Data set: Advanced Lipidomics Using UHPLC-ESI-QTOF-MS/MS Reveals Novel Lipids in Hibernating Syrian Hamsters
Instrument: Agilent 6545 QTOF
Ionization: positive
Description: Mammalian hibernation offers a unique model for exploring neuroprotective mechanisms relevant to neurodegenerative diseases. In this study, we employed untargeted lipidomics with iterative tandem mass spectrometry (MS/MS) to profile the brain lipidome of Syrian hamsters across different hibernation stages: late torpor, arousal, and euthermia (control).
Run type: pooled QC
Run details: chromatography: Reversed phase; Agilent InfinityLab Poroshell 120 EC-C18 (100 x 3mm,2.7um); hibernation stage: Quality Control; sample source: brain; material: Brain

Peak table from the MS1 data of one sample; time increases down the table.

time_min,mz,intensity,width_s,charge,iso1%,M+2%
2.70,336.311,8.3e2,36,-,-,-
2.70,374.303,7.7e2,6,-,-,-
2.72,498.256,8.7e3,5,1,24,-
2.72,368.352,4.8e3,6,1,28,-
2.72,341.262,2.3e3,7,-,-,-
2.72,436.281,2.2e3,5,1,29,-
2.72,526.313,2.0e3,7,1,31,-
2.72,546.353,1.9e3,5,-,-,-
2.72,589.327,1.6e3,6,1,52,-
2.72,319.263,1.3e3,8,-,-,-
2.72,618.215,1.2e3,5,-,-,-
2.72,686.204,1.2e3,4,-,-,-
2.72,313.273,1.1e3,7,-,-,-
2.72,520.239,9.5e2,4,-,-,-
2.72,319.283,8.7e2,12,-,-,-
2.72,329.160,8.5e2,51,-,-,-
2.72,492.248,7.9e2,4,-,-,-
2.74,430.343,5.2e3,4,1,33,-
2.74,378.312,3.6e3,8,-,-,-
2.74,372.290,2.8e3,5,1,33,-
2.77,327.232,3.6e3,5,1,24,-
2.77,552.306,2.4e3,4,-,-,-
2.77,344.259,1.6e3,5,-,-,-
2.77,275.258,1.2e3,5,-,-,-
2.77,392.283,9.3e2,4,-,-,-
2.79,626.340,5.6e3,5,1,30,-
2.79,583.378,5.1e3,7,2,74,-
2.79,560.312,2.4e3,5,1,35,-
2.79,664.295,1.8e3,5,-,-,-
2.79,586.326,1.5e3,5,-,-,-
2.79,389.256,1.3e3,6,3,60,-
2.79,566.321,1.3e3,4,-,-,-
2.79,467.325,1.2e3,4,-,-,-
2.79,652.335,1.1e3,5,-,-,-
2.79,732.286,9.6e2,5,-,-,-
2.79,648.322,9.4e2,5,-,-,-
2.79,470.387,9.0e2,9,-,-,-
2.79,1165.744,8.4e2,6,-,-,-
2.79,629.316,7.9e2,4,-,-,-
2.80,504.309,4.1e3,4,1,24,-
2.80,582.340,3.6e3,5,-,-,-
2.80,370.272,1.9e3,5,-,-,-
2.80,401.353,1.0e3,4,-,-,-
2.80,365.288,1.0e3,5,-,-,-
2.80,409.271,9.2e2,5,-,-,-
2.80,604.321,8.0e2,5,-,-,-
2.82,324.290,4.5e3,5,-,-,-
2.82,596.356,3.0e3,4,1,27,-
2.82,382.342,2.9e3,5,-,-,-
2.82,558.424,1.0e3,235,-,-,-
2.84,333.243,2.7e3,5,1,28,-
2.84,286.311,9.7e2,9,-,-,-
2.84,594.356,8.9e2,4,-,-,-
2.84,391.293,8.7e2,8,-,-,-
2.85,610.336,1.4e3,6,1,32,-
2.85,499.410,1.2e3,5,-,-,-
2.85,414.357,1.2e3,8,-,-,-
2.85,646.407,1.1e3,5,-,-,-
2.85,396.394,8.0e2,5,-,-,-
2.87,343.296,6.0e3,7,1,19,-
2.87,325.286,3.1e3,9,1,23,-
2.87,623.316,2.8e3,5,-,-,-
2.87,606.274,2.8e3,6,1,27,-
2.87,383.338,2.7e3,9,1,36,17
2.87,462.295,2.3e3,7,-,-,-
2.87,357.242,2.1e3,5,-,-,-
2.87,981.590,1.8e3,4,-,-,-
2.87,415.295,1.6e3,4,-,-,-
2.87,601.334,1.6e3,5,-,-,-
2.87,644.231,1.4e3,6,-,-,-
2.87,645.298,1.3e3,5,-,-,-
2.87,435.266,1.2e3,27,-,-,-
2.87,358.245,8.5e2,4,-,-,-
2.87,609.249,8.2e2,4,-,-,-
2.87,666.212,7.9e2,5,-,-,-
2.89,959.608,2.7e3,5,1,47,-
2.89,538.362,1.9e3,5,1,36,-
2.89,712.219,1.9e3,7,1,37,-
2.89,622.248,1.5e3,5,-,-,-
2.89,546.254,1.3e3,6,-,-,-
2.89,1003.572,1.2e3,4,-,-,-
2.89,518.262,1.2e3,5,-,-,-
2.89,632.269,1.2e3,5,-,-,-
2.89,566.260,1.1e3,6,-,-,-
2.89,540.246,9.6e2,4,-,-,-
2.89,506.388,8.2e2,30,-,-,-
2.90,508.305,9.6e2,6,-,-,-
2.92,552.306,8.7e3,5,1,29,-
2.92,548.295,7.4e3,6,1,29,8
2.92,574.288,3.6e3,5,1,42,-
2.92,570.277,3.3e3,6,1,28,-
2.92,493.340,2.0e3,5,-,-,-
2.92,592.260,2.0e3,6,1,31,-
2.92,304.263,1.3e3,4,-,-,-
2.94,435.285,3.5e3,6,1,23,-
2.94,410.373,2.0e3,9,1,35,-
2.94,511.359,1.6e3,6,-,-,-
2.94,674.462,1.2e3,4,-,-,-
2.95,300.289,2.7e3,7,1,17,-
2.95,331.284,1.0e3,4,-,-,-
2.95,604.359,8.2e2,8,-,-,-
2.95,515.321,7.7e2,4,-,-,-
2.97,403.284,4.1e3,4,-,-,-
2.97,441.240,2.3e3,5,-,-,-
2.97,311.236,1.2e3,5,-,-,-
2.97,282.279,1.1e3,7,-,-,-
2.97,312.290,8.1e2,4,-,-,-
2.97,455.314,8.0e2,7,-,-,-
2.99,391.304,2.1e3,6,-,-,-
2.99,309.290,9.0e2,7,-,-,-
2.99,369.322,8.5e2,5,-,-,-
3.00,461.360,3.8e3,5,1,33,-
3.00,457.318,2.6e3,11,1,29,-
3.00,660.423,1.7e3,5,-,-,-
3.00,403.305,1.5e3,4,-,-,-
3.02,548.371,4.2e3,6,1,31,-
3.04,552.329,1.5e3,5,1,33,-
3.04,343.263,1.2e3,8,-,-,-
3.04,760.579,1.0e3,7,-,-,-
3.05,510.355,7.7e3,5,1,31,6
3.05,482.361,1.3e3,6,-,-,-
3.05,385.271,1.1e3,12,1,41,-
3.05,344.313,9.1e2,4,-,-,-
3.05,414.404,7.4e2,11,-,-,-
3.07,468.389,6.7e3,11,1,24,5
3.07,409.329,6.2e3,5,1,27,-
3.07,396.311,4.1e3,5,1,29,-
3.07,477.355,3.7e3,5,1,31,-
3.07,379.284,3.4e3,5,1,24,-
3.07,195.122,3.1e3,384,-,-,-
3.07,419.301,3.1e3,5,-,-,-
3.07,344.262,1.8e3,8,-,-,-
3.07,417.240,1.8e3,4,-,-,-
3.07,441.284,1.2e3,5,-,-,-
3.07,431.313,1.1e3,4,-,-,-
3.07,287.236,9.0e2,4,-,-,-
3.07,667.950,8.4e2,7,2,109,-
3.09,128.107,6.5e3,384,-,-,-
3.09,345.278,5.1e3,8,1,29,-
3.09,482.261,4.8e3,5,1,23,-
3.09,496.344,1.6e3,5,-,-,-
3.09,502.385,1.1e3,10,1,34,-
3.09,716.550,1.0e3,10,1,47,-
3.09,564.265,1.0e3,4,-,-,-
3.09,301.215,8.7e2,10,-,-,-
3.09,361.274,8.6e2,9,-,-,-
3.10,156.138,4.0e3,385,-,-,-
3.10,676.381,1.0e3,8,-,-,-
3.10,383.215,9.8e2,5,-,-,-
3.10,206.916,9.2e2,35,-,-,-
3.10,580.360,7.7e2,4,-,-,-
3.12,454.347,2.1e3,229,-,-,-
3.12,385.379,1.5e3,42,-,-,-
3.12,924.014,1.3e3,416,-,-,-
3.12,507.327,1.1e3,10,-,-,-
3.12,339.251,8.2e2,4,-,-,-
3.14,412.389,1.5e3,9,-,-,-
3.14,421.345,1.4e3,8,-,-,-
3.14,490.289,7.7e2,5,-,-,-
3.15,440.313,3.3e3,4,-,-,-
3.15,468.309,3.2e3,5,1,36,-
3.15,672.525,1.5e3,12,1,46,-
3.17,326.305,3.5e3,7,1,23,-
3.17,506.324,3.1e3,11,-,-,-
3.19,358.343,4.8e3,5,1,31,-
3.19,286.274,4.4e3,5,1,23,-
3.19,308.294,8.6e2,6,-,-,-
3.20,628.499,2.1e3,85,1,42,-
3.20,508.376,1.6e3,6,1,33,-
3.20,536.372,1.4e3,6,-,-,-
3.20,322.271,1.3e3,5,-,-,-
3.22,435.286,5.2e3,5,-,-,-
3.22,511.350,2.5e3,5,-,-,-
3.22,350.306,1.6e3,9,1,31,-
3.22,350.326,1.5e3,120,-,-,-
3.22,443.345,1.1e3,206,-,-,-
3.22,475.281,9.9e2,4,-,-,-
3.24,508.277,7.4e3,5,1,31,-
3.24,590.280,1.9e3,6,-,-,-
3.24,522.364,1.4e3,6,1,36,-
3.24,696.225,1.3e3,6,-,-,-
3.24,426.367,1.1e3,10,-,-,-
3.24,530.259,9.7e2,4,-,-,-
3.24,550.266,7.6e2,4,-,-,-
3.25,584.473,2.9e3,90,-,-,-
3.25,416.348,1.9e3,5,-,-,-
3.25,368.316,7.7e2,6,-,-,-
3.27,395.305,2.3e3,14,1,29,24
3.27,366.311,1.1e3,8,-,-,-
3.27,361.223,8.5e2,68,-,-,-
3.29,412.390,7.4e3,8,1,28,-
3.29,142.123,6.7e3,383,-,-,-
3.29,546.353,3.6e3,5,1,34,-
3.29,409.321,2.7e3,9,1,29,-
3.29,582.423,2.6e3,4,1,36,-
3.29,423.336,2.6e3,8,-,-,-
3.29,443.305,2.5e3,9,1,33,-
3.29,457.321,2.4e3,9,1,26,49
3.29,409.230,2.4e3,6,1,25,-
3.29,327.227,1.9e3,5,-,-,-
3.29,354.337,1.5e3,7,1,36,-
3.29,388.317,1.4e3,123,-,-,-
3.29,494.323,8.2e2,5,-,-,-
3.30,429.290,2.1e3,9,1,39,-
3.30,572.453,1.3e3,52,-,-,-
3.30,437.351,1.3e3,9,-,-,-
3.30,415.274,9.3e2,8,-,-,-
3.30,405.321,8.0e2,4,-,-,-
3.30,485.216,7.5e2,5,-,-,-
3.32,540.447,3.5e3,94,1,48,12
3.32,427.303,2.2e3,5,-,-,-
3.32,317.247,1.6e3,16,-,-,-
3.32,256.264,1.4e3,4,-,-,-
3.32,377.242,1.4e3,4,-,-,-
3.32,387.311,1.4e3,8,-,-,-
3.32,435.321,1.3e3,10,1,32,-
3.32,400.378,1.1e3,10,-,-,-
3.32,422.349,9.4e2,6,-,-,-
3.34,491.383,1.3e3,5,-,-,-
3.34,459.246,1.2e3,4,-,-,-
3.34,336.317,8.6e2,9,-,-,-
3.34,415.319,7.6e2,8,-,-,-
3.37,496.421,4.8e3,111,-,-,-
3.37,526.288,3.7e3,5,-,-,-
3.37,348.287,3.3e3,6,1,26,-
3.37,608.290,8.4e2,4,-,-,-
3.39,397.353,7.4e3,6,1,25,-
3.39,357.311,6.3e3,5,1,23,-
3.39,504.306,6.2e3,5,1,29,-
3.39,482.405,5.9e3,63,-,-,-
3.39,640.393,5.8e3,5,2,76,-
3.39,339.301,3.3e3,6,1,24,-
3.39,341.304,1.8e3,6,-,-,-
3.39,608.389,1.7e3,7,1,35,-
3.39,427.389,1.2e3,26,-,-,-
3.39,427.269,8.0e2,5,3,71,-
3.40,550.386,5.1e3,5,1,32,-
3.40,622.407,1.5e3,7,1,55,-
3.40,370.370,1.1e3,7,-,-,-
3.40,1279.778,8.5e2,5,-,-,-
3.42,727.600,5.0e3,4,1,40,-
3.42,683.543,4.7e3,4,1,43,-
3.42,369.240,3.4e3,4,-,-,-
3.42,313.274,2.9e3,4,-,-,-
3.42,331.284,2.6e3,5,-,-,-
3.42,328.320,2.4e3,6,1,26,-
3.42,497.424,1.5e3,84,-,-,-
3.42,501.340,8.4e2,4,-,-,-
3.42,310.310,8.0e2,9,-,-,-
3.44,434.374,7.0e3,5,1,30,6
3.44,376.321,3.7e3,5,-,-,-
3.44,377.329,1.9e3,69,1,35,-
3.45,452.394,4.6e3,136,-,-,-
3.45,532.339,2.6e3,5,1,38,-
3.45,566.345,1.9e3,5,-,-,-
3.45,318.279,1.5e3,7,-,-,-
3.47,392.327,4.9e3,8,1,34,-
3.47,286.274,4.1e3,5,1,22,-
3.47,628.356,3.4e3,5,1,34,-
3.49,530.322,2.1e3,5,1,50,-
3.49,580.361,1.8e3,6,-,-,-
3.50,452.313,3.0e3,4,-,-,-
3.50,702.535,1.1e3,171,-,-,-
3.50,484.446,8.0e2,4,-,-,-
3.52,408.368,3.4e3,111,1,30,-
3.52,600.402,1.5e3,4,-,-,-
3.52,449.394,7.5e2,104,-,-,-
3.54,383.330,8.6e2,16,-,-,-
3.54,385.352,8.1e2,9,-,-,-
3.55,963.640,8.2e3,4,1,50,-
3.55,691.529,7.2e3,5,1,46,-
3.55,464.314,4.6e3,5,-,-,-
3.55,540.378,4.3e3,5,1,40,-
3.55,608.291,4.2e3,5,1,27,-
3.55,749.476,3.4e3,6,1,49,-
3.55,985.622,3.4e3,3,-,-,-
3.55,239.237,3.3e3,5,-,-,-
3.55,714.235,3.0e3,5,1,30,-
3.55,1029.586,2.4e3,4,-,-,-
3.55,429.252,2.4e3,5,1,26,-
3.55,435.266,2.3e3,41,1,31,-
3.55,690.533,1.6e3,5,-,-,-
3.55,646.246,1.5e3,5,-,-,-
3.55,327.301,1.4e3,8,-,-,-
3.55,707.503,1.3e3,5,-,-,-
3.55,548.270,1.3e3,6,-,-,-
3.55,568.276,1.2e3,5,-,-,-
3.55,624.264,1.2e3,5,-,-,-
3.55,520.279,1.2e3,4,-,-,-
3.55,796.239,1.1e3,5,-,-,-
3.55,615.486,1.1e3,145,-,-,-
3.55,341.303,1.1e3,5,-,-,-
3.55,511.255,1.0e3,4,-,-,-
3.55,542.261,9.7e2,4,-,-,-
3.55,584.247,8.6e2,4,-,-,-
3.55,257.248,8.1e2,4,-,-,-
3.55,123.117,7.5e2,5,-,-,-
3.55,630.273,7.5e2,4,-,-,-
3.55,628.396,7.5e2,4,-,-,-
3.57,572.368,2.9e3,5,-,-,-
3.57,608.440,2.8e3,4,-,-,-
3.57,611.265,1.2e3,5,-,-,-
3.57,634.286,1.0e3,5,-,-,-
3.59,369.240,5.1e3,8,1,23,17
3.59,683.543,4.9e3,8,1,39,-
3.59,726.604,2.7e3,6,-,-,-
3.59,437.303,2.2e3,4,-,-,-
3.59,483.647,1.8e3,5,3,110,-
3.59,527.435,1.7e3,186,-,-,-
3.59,355.273,1.3e3,8,-,-,-
3.59,364.342,1.2e3,85,1,35,-
3.59,495.356,1.1e3,5,-,-,-
3.59,355.368,7.5e2,102,-,-,-
3.59,559.429,7.5e2,44,-,-,-
3.60,724.967,3.9e3,6,2,87,-
3.60,558.355,3.4e3,4,1,34,-
3.62,283.274,1.5e3,4,-,-,-
3.62,373.353,1.3e3,4,-,-,-
3.62,642.515,8.3e2,5,-,-,-
3.62,157.140,7.5e2,42,-,-,-
3.64,674.439,9.7e2,4,-,-,-
3.64,470.397,8.9e2,10,-,-,-
3.65,530.321,6.2e3,5,1,30,-
3.65,552.303,3.4e3,5,1,23,-
3.65,419.275,7.8e2,111,-,-,-
3.67,388.394,3.2e3,101,-,-,-
3.67,598.488,1.3e3,4,-,-,-
3.67,393.321,7.6e2,5,-,-,-
3.70,379.282,7.9e3,4,1,22,-
3.70,395.256,1.7e3,5,-,-,-
3.70,357.300,1.4e3,4,-,-,-
3.70,374.326,9.7e2,6,-,-,-
3.74,632.392,1.8e3,4,1,52,-
3.74,554.462,1.1e3,6,-,-,-
3.75,439.382,1.9e3,214,1,28,-
3.75,309.290,1.2e3,5,-,-,-
3.75,628.194,1.1e3,4,1,57,-
3.77,389.397,1.1e3,70,-,-,-
3.77,540.030,8.6e2,5,3,87,-
3.78,453.398,1.5e3,92,-,-,-
3.78,580.361,1.2e3,8,-,-,-
3.78,510.435,1.1e3,6,-,-,-
3.78,361.331,1.1e3,5,-,-,-
3.78,688.454,1.1e3,5,1,44,-
3.80,508.375,8.4e2,5,-,-,-
3.83,367.277,8.5e2,6,-,-,-
3.85,438.379,5.5e3,293,-,-,-
3.85,151.096,1.4e3,128,-,-,-
3.85,405.368,1.2e3,46,-,-,-
3.87,532.366,8.0e3,5,1,32,31
3.87,328.321,2.3e3,6,1,24,-
3.87,474.313,2.2e3,5,-,-,-
3.87,646.407,1.6e3,5,-,-,-
3.87,538.387,1.5e3,5,-,-,-
3.88,575.420,1.6e3,5,-,-,-
3.88,372.346,8.1e2,7,-,-,-
3.90,510.293,6.8e3,5,1,25,-
3.90,592.296,2.0e3,4,1,35,-
3.90,698.241,9.6e2,4,-,-,-
3.90,532.274,7.8e2,4,-,-,-
3.90,524.381,7.4e2,4,-,-,-
3.92,391.350,1.7e3,97,-,-,-
3.92,399.358,8.3e2,9,-,-,-
3.93,228.196,6.9e3,5,1,17,-
3.93,408.308,4.2e3,4,-,-,-
3.93,244.191,2.2e3,5,-,-,-
3.93,226.181,1.5e3,6,-,-,-
3.93,172.115,1.2e3,112,-,-,-
3.93,496.340,1.2e3,5,-,-,-
3.93,193.158,1.1e3,11,-,-,-
3.93,424.282,1.0e3,4,-,-,-
3.93,344.352,7.5e2,5,-,-,-
3.95,367.282,4.5e3,4,1,25,-
3.97,468.344,1.4e3,4,-,-,-
3.97,242.284,9.8e2,104,-,-,-
3.97,345.301,8.5e2,6,-,-,-
3.97,378.329,7.8e2,38,-,-,-
3.98,492.345,3.0e3,5,-,-,-
3.98,513.419,1.3e3,208,-,-,-
3.98,463.316,1.2e3,76,-,-,-
4.00,395.305,3.4e3,6,1,25,-
4.00,409.320,3.4e3,6,1,27,-
4.00,443.305,3.0e3,6,1,29,-
4.00,423.337,2.8e3,6,-,-,-
4.00,601.436,2.6e3,4,1,48,-
4.00,429.289,2.5e3,6,1,32,-
4.00,457.322,2.3e3,6,1,32,-
4.00,411.246,1.7e3,5,-,-,-
4.00,437.352,1.5e3,8,-,-,-
4.00,188.969,1.4e3,68,-,-,-
4.00,830.551,1.2e3,6,1,47,-
4.00,415.274,9.3e2,9,-,-,-
4.02,521.659,2.6e3,5,3,104,-
4.02,846.544,1.1e3,7,1,67,-
4.03,328.321,7.4e3,5,1,27,-
4.03,781.982,4.6e3,5,2,94,-
4.03,386.376,2.7e3,5,1,36,-
4.03,198.993,1.2e3,145,-,-,-
4.05,399.368,3.9e3,5,1,28,-
4.05,341.315,1.7e3,7,-,-,-
